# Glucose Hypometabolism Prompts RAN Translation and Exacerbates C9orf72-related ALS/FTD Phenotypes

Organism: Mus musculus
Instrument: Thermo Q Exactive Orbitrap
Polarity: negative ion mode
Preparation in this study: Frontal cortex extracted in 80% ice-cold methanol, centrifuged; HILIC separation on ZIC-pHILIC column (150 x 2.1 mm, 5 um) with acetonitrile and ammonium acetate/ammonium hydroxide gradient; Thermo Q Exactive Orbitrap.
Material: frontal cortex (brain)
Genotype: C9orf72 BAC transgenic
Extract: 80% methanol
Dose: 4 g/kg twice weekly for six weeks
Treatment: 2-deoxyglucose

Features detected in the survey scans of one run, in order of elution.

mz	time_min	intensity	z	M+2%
436.964	8.99	5.6e4	-	-
212.835	8.99	5.3e4	-	-
137.986	8.99	4.9e4	-	-
251.041	8.99	3.2e4	-	-
233.978	8.99	3.1e4	-	-
173.093	9.01	3.4e5	1	-
194.906	9.01	8.4e4	-	-
157.050	9.03	1.4e5	-	-
122.975	9.03	4.3e4	-	-
381.067	9.03	3.8e4	-	-
328.963	9.03	3.7e4	-	-
124.985	9.03	3.7e4	-	-
272.100	9.05	5.1e4	-	-
226.801	9.05	5.0e4	-	-
286.912	9.05	4.6e4	-	-
113.061	9.05	3.4e4	-	-
367.100	9.05	3.3e4	-	-
155.046	9.07	3.0e5	1	-
287.066	9.07	1.1e5	-	-
158.046	9.07	9.2e4	-	-
224.803	9.07	6.4e4	-	-
233.077	9.07	3.8e4	-	-
193.024	9.07	3.6e4	-	-
176.002	9.07	3.1e4	-	-
299.007	9.10	3.8e5	1	-
89.027	9.10	1.8e5	-	-
217.048	9.10	1.4e5	-	-
124.986	9.10	9.9e4	-	-
316.034	9.10	9.2e4	1	-
124.997	9.10	5.0e4	-	-
219.045	9.10	4.5e4	-	-
244.067	9.10	3.7e4	-	-
454.911	9.12	4.1e4	-	-
244.119	9.12	3.8e4	-	-
202.968	9.12	3.5e4	-	-
276.931	9.12	3.3e4	-	-
119.039	9.12	3.2e4	-	-
376.934	9.14	3.4e5	1	14
307.070	9.14	2.5e5	-	-
157.062	9.14	1.9e5	-	-
125.991	9.14	1.4e5	-	-
283.035	9.14	1.0e5	-	-
300.953	9.14	9.8e4	-	-
299.955	9.14	8.5e4	-	-
114.031	9.14	6.7e4	-	-
335.065	9.14	6.3e4	-	-
272.972	9.14	5.8e4	-	-
262.769	9.14	5.2e4	-	-
79.957	9.14	4.8e4	-	-
106.981	9.14	4.7e4	-	-
241.093	9.14	4.7e4	-	-
113.072	9.14	4.3e4	-	-
260.771	9.14	4.3e4	-	-
373.056	9.14	3.1e4	-	-
257.176	9.14	3.1e4	-	-
285.045	9.14	3.0e4	-	-
159.030	9.16	1.2e5	-	-
126.899	9.16	1.0e5	-	-
315.003	9.16	4.4e4	-	-
264.766	9.16	3.0e4	-	-
365.075	9.18	1.4e5	-	-
135.031	9.18	8.9e4	-	-
206.994	9.18	7.7e4	-	-
239.040	9.18	7.4e4	-	-
449.097	9.18	6.5e4	-	-
149.024	9.18	5.3e4	-	-
108.996	9.18	4.1e4	-	-
383.114	9.20	2.1e5	1	-
145.062	9.20	8.4e4	-	-
347.076	9.20	8.0e4	-	-
359.098	9.20	5.7e4	-	-
150.002	9.20	3.7e4	-	-
171.066	9.22	3.8e5	1	-
156.991	9.22	2.1e5	-	-
167.035	9.22	5.1e4	-	-
284.949	9.22	5.0e4	-	-
341.072	9.22	4.2e4	-	-
99.020	9.22	3.4e4	-	-
352.707	9.24	3.9e5	-	-
354.704	9.24	3.3e5	1	56
308.984	9.24	3.3e5	1	-
126.867	9.24	1.3e5	-	-
358.700	9.24	5.0e4	-	-
127.076	9.24	3.9e4	-	-
163.003	9.24	3.6e4	-	-
145.087	9.24	3.1e4	-	-
142.020	9.26	1.6e5	-	-
268.032	9.26	1.2e5	-	-
223.020	9.26	9.1e4	-	-
381.009	9.26	4.6e4	-	-
395.944	9.26	3.9e4	-	-
257.054	9.26	3.2e4	-	-
352.104	9.26	3.0e4	-	-
124.040	9.28	4.2e5	-	-
348.990	9.28	1.3e5	-	-
293.121	9.28	8.4e4	-	-
281.099	9.28	7.4e4	-	-
229.069	9.28	5.9e4	-	-
104.035	9.28	3.6e4	-	-
181.009	9.28	3.4e4	-	-
112.922	9.28	3.2e4	-	-
174.992	9.30	2.0e5	-	-
336.979	9.30	2.0e5	1	-
318.951	9.30	8.5e4	-	-
126.913	9.30	8.1e4	-	-
126.920	9.30	5.8e4	-	-
356.981	9.30	3.9e4	-	-
150.049	9.30	3.3e4	-	-
469.021	9.30	3.1e4	-	-
185.118	9.30	3.1e4	-	-
173.068	9.30	2.9e4	-	-
126.900	9.33	3.0e5	-	-
126.909	9.33	2.8e5	-	-
126.941	9.33	1.2e5	-	-
126.898	9.33	1.1e5	-	-
361.013	9.33	1.0e5	-	-
336.942	9.33	6.6e4	-	-
132.982	9.33	6.5e4	-	-
205.083	9.33	5.8e4	-	-
258.921	9.33	3.2e4	-	-
450.639	9.33	3.2e4	-	-
359.896	9.35	1.3e5	-	-
174.954	9.35	7.3e4	-	-
276.799	9.35	5.5e4	-	-
305.023	9.35	3.7e4	-	-
374.969	9.35	3.3e4	-	-
301.869	9.37	2.7e5	1	-
316.916	9.37	2.2e5	-	-
302.867	9.37	1.9e5	-	-
451.010	9.37	1.7e5	1	-
456.824	9.37	1.1e5	-	-
232.924	9.37	8.9e4	-	-
221.024	9.37	7.0e4	-	-
334.963	9.37	6.8e4	-	-
360.837	9.37	6.1e4	-	-
272.926	9.37	4.3e4	-	-
119.039	9.37	3.9e4	-	-
336.898	9.37	3.8e4	-	-
119.030	9.37	3.7e4	-	-
447.114	9.37	3.2e4	-	-
79.735	9.37	3.1e4	-	-
164.038	9.39	1.8e5	-	-
99.006	9.39	1.8e5	-	-
407.670	9.39	1.3e5	-	-
405.671	9.39	1.1e5	-	-
443.643	9.39	1.1e5	-	-
380.714	9.39	5.7e4	-	-
166.054	9.39	5.1e4	-	-
116.972	9.39	4.3e4	-	-
128.010	9.39	3.4e4	-	-
172.098	9.39	3.0e4	-	-
148.040	9.39	2.9e4	-	-
232.979	9.41	2.9e5	-	-
173.957	9.41	9.6e4	-	-
323.098	9.41	7.8e4	-	-
154.947	9.41	6.8e4	-	-
267.072	9.41	5.4e4	-	-
234.999	9.41	4.4e4	-	-
319.079	9.41	3.2e4	-	-
234.158	9.41	3.2e4	-	-
143.108	9.43	3.1e5	-	-
326.961	9.43	1.2e5	-	-
393.080	9.43	9.5e4	-	-
398.119	9.43	5.7e4	-	-
431.104	9.43	4.1e4	-	-
329.030	9.43	3.6e4	-	-
94.980	9.45	3.5e5	-	-
120.038	9.45	3.2e5	-	-
113.024	9.45	1.9e5	-	-
126.868	9.45	1.2e5	-	-
115.076	9.45	1.2e5	-	-
275.054	9.45	1.2e5	-	-
171.139	9.45	1.1e5	-	-
306.768	9.45	9.9e4	-	-
304.770	9.45	8.9e4	-	-
217.083	9.45	8.5e4	-	-
784.149	9.45	7.7e4	-	-
249.007	9.45	4.8e4	-	-
222.893	9.45	4.6e4	-	-
126.709	9.45	4.5e4	-	-
333.059	9.45	4.4e4	-	-
335.958	9.45	3.9e4	-	-
253.009	9.45	3.6e4	-	-
99.045	9.45	3.6e4	-	-
345.023	9.47	2.0e5	1	-
302.073	9.47	9.5e4	-	-
294.069	9.47	5.9e4	-	-
327.012	9.47	5.4e4	-	-
469.167	9.47	4.7e4	-	-
277.050	9.47	3.7e4	-	-
318.979	9.47	3.5e4	-	-
196.028	9.49	4.0e5	1	-
312.823	9.49	1.8e5	-	-
175.072	9.49	1.7e5	-	-
241.094	9.49	7.6e4	-	-
176.056	9.49	4.5e4	-	-
237.008	9.49	3.0e4	-	-
122.025	9.51	2.2e5	-	-
302.101	9.51	1.7e5	-	-
324.057	9.51	1.5e5	-	-
454.167	9.51	1.1e5	-	-
320.062	9.51	1.0e5	-	-
232.094	9.51	6.2e4	-	-
421.028	9.51	6.1e4	-	-
540.216	9.51	5.6e4	-	-
436.165	9.51	5.4e4	-	-
427.126	9.51	4.7e4	-	-
671.285	9.51	4.2e4	-	-
364.052	9.51	4.1e4	-	-
775.336	9.51	4.0e4	-	-
158.126	9.51	3.8e4	-	-
217.108	9.51	3.8e4	-	-
171.006	9.51	3.6e4	-	-
785.152	9.51	3.4e4	-	-
365.155	9.51	3.4e4	-	-
372.970	9.51	3.3e4	-	-
221.066	9.53	1.2e5	-	-
304.027	9.53	1.2e5	-	-
306.046	9.53	7.3e4	-	-
347.025	9.53	7.0e4	-	-
431.141	9.53	6.8e4	-	-
302.052	9.53	5.9e4	-	-
351.030	9.53	4.7e4	-	-
292.072	9.55	1.1e5	-	-
413.131	9.55	5.0e4	-	-
162.041	9.55	4.7e4	-	-
155.035	9.55	4.6e4	-	-
208.082	9.55	4.0e4	-	-
346.127	9.55	4.0e4	-	-
518.234	9.57	8.8e4	-	-
214.833	9.57	3.5e4	-	-
187.036	9.57	3.3e4	-	-
212.834	9.57	3.1e4	-	-
163.061	9.59	1.5e5	-	-
342.054	9.59	1.5e5	-	-
213.007	9.59	8.1e4	-	-
88.018	9.59	5.7e4	-	-
305.081	9.59	5.4e4	-	-
120.035	9.59	5.3e4	-	-
226.801	9.59	4.2e4	-	-
780.373	9.59	4.0e4	-	-
182.046	9.59	3.4e4	-	-
172.061	9.59	3.2e4	-	-
295.993	9.59	3.1e4	-	-
197.012	9.61	3.5e5	-	-
130.058	9.61	3.4e5	-	-
130.102	9.61	2.3e5	-	-
370.146	9.61	1.7e5	1	-
649.303	9.61	1.6e5	1	-
322.089	9.61	8.5e4	-	-
253.019	9.61	6.4e4	-	-
213.068	9.61	5.1e4	-	-
911.441	9.61	4.3e4	-	-
273.109	9.61	3.9e4	-	-
201.077	9.61	3.6e4	-	-
250.056	9.61	3.3e4	-	-
442.167	9.61	3.1e4	-	-
310.125	9.63	3.0e5	1	-
130.070	9.63	1.2e5	-	-
130.046	9.63	6.5e4	-	-
245.043	9.63	5.0e4	-	-
171.077	9.63	4.9e4	-	-
807.390	9.63	3.2e4	-	-
226.050	9.65	1.4e5	-	-
89.037	9.65	1.4e5	-	-
916.477	9.65	1.3e5	1	-
97.028	9.65	8.1e4	-	-
359.099	9.65	8.0e4	-	-
321.105	9.65	7.1e4	-	-
173.045	9.65	6.0e4	-	-
247.118	9.65	5.9e4	-	-
690.316	9.65	3.7e4	-	-
150.019	9.65	3.5e4	-	-
187.097	9.67	2.8e5	1	-
125.900	9.67	2.2e5	-	-
297.108	9.67	1.9e5	-	-
168.036	9.67	1.5e5	-	-
262.128	9.67	1.5e5	-	-
220.094	9.67	1.0e5	-	-
89.002	9.67	6.9e4	-	-
299.105	9.67	6.1e4	-	-
139.051	9.67	4.1e4	-	-
228.030	9.67	3.5e4	-	-
313.040	9.67	3.3e4	-	-
253.130	9.69	2.4e5	1	-
288.051	9.69	1.5e5	-	-
203.067	9.69	9.3e4	-	-
143.046	9.69	8.7e4	-	-
282.033	9.69	7.5e4	-	-
297.046	9.69	6.3e4	-	-
279.035	9.69	5.7e4	-	-
202.083	9.69	5.3e4	-	-
155.071	9.69	4.9e4	-	-
220.082	9.69	4.4e4	-	-
227.201	9.69	4.3e4	-	-
191.039	9.69	4.2e4	-	-
559.247	9.69	4.1e4	-	-
177.034	9.69	3.8e4	-	-
170.082	9.69	3.7e4	-	-
283.029	9.71	3.1e5	-	-
130.100	9.71	2.5e5	-	-
88.043	9.71	2.0e5	-	-
211.083	9.71	1.9e5	-	-
273.120	9.71	1.8e5	-	-
88.062	9.71	1.6e5	-	-
299.087	9.71	1.1e5	-	-
209.066	9.71	9.8e4	-	-
169.098	9.71	8.8e4	-	-
341.150	9.71	7.3e4	-	-
228.039	9.71	6.3e4	-	-
430.147	9.71	6.1e4	-	-
129.859	9.71	5.8e4	-	-
96.020	9.71	5.3e4	-	-
112.055	9.71	3.9e4	-	-
86.025	9.71	3.8e4	-	-
87.927	9.71	3.7e4	-	-
88.049	9.71	3.3e4	-	-
152.002	9.71	3.3e4	-	-
118.918	9.71	3.1e4	-	-
152.044	9.73	1.4e5	-	-
293.997	9.73	1.4e5	-	-
545.252	9.73	8.4e4	-	-
139.015	9.73	6.4e4	-	-
188.020	9.73	5.6e4	-	-
367.105	9.73	5.4e4	-	-
130.266	9.73	5.1e4	-	-
248.071	9.73	5.0e4	-	-
223.082	9.73	3.2e4	-	-
88.154	9.73	3.1e4	-	-
215.115	9.75	1.5e5	-	-
211.039	9.75	1.1e5	-	-
361.007	9.75	1.1e5	-	-
113.048	9.75	8.0e4	-	-
281.014	9.75	7.8e4	-	-
301.067	9.75	7.1e4	-	-
190.072	9.75	5.3e4	-	-
246.044	9.75	3.5e4	-	-
138.031	9.75	3.5e4	-	-
256.236	9.75	3.4e4	-	-
166.062	9.75	2.9e4	-	-
110.036	9.77	2.1e5	-	-
89.046	9.77	7.5e4	-	-
359.150	9.77	6.1e4	-	-
227.023	9.77	4.5e4	-	-
182.045	9.77	3.4e4	-	-
187.072	9.77	3.0e4	-	-
161.057	9.79	3.6e5	-	-
228.081	9.79	2.4e5	-	-
208.039	9.79	1.5e5	-	-
118.055	9.79	1.0e5	-	-
676.321	9.79	6.7e4	-	-
201.077	9.79	3.1e4	-	-
125.018	9.81	3.4e5	-	-
225.098	9.81	1.1e5	-	-
214.039	9.81	1.1e5	-	-
118.046	9.81	1.0e5	-	-
436.164	9.81	7.8e4	-	-
118.017	9.81	6.9e4	-	-
358.135	9.81	6.0e4	-	-
88.019	9.81	6.0e4	-	-
249.120	9.81	5.3e4	-	-
118.057	9.81	5.2e4	-	-
169.007	9.81	4.8e4	-	-
318.012	9.81	4.1e4	-	-
353.083	9.81	3.9e4	-	-
313.004	9.81	3.8e4	-	-
238.108	9.81	3.1e4	-	-
126.031	9.83	4.4e5	-	-
328.078	9.83	1.9e5	-	-
72.009	9.83	1.6e5	-	-
344.156	9.83	1.1e5	-	-
119.048	9.83	7.5e4	-	-
287.125	9.83	7.4e4	-	-
232.093	9.83	6.7e4	-	-
378.104	9.83	5.3e4	-	-
253.093	9.83	3.1e4	-	-
129.030	9.83	3.0e4	-	-
74.025	9.85	3.0e5	-	-
189.040	9.85	2.5e5	-	-
212.023	9.85	2.1e5	1	-
108.020	9.85	2.0e5	-	-
132.868	9.85	1.4e5	-	-
245.114	9.85	1.1e5	-	-
276.018	9.85	9.5e4	-	-
125.047	9.85	9.0e4	-	-
224.803	9.85	7.9e4	-	-
239.140	9.85	4.8e4	-	-
188.067	9.85	4.5e4	-	-
99.020	9.85	4.4e4	-	-
171.041	9.85	3.7e4	-	-
142.014	9.85	3.4e4	-	-
268.049	9.85	3.3e4	-	-
87.045	9.85	3.1e4	-	-
98.007	9.85	3.1e4	-	-
206.030	9.87	2.8e5	-	-
85.029	9.87	2.4e5	-	-
290.088	9.87	2.1e5	-	-
135.971	9.87	2.1e5	-	-
141.980	9.87	2.0e5	-	-
226.012	9.87	2.0e5	-	-
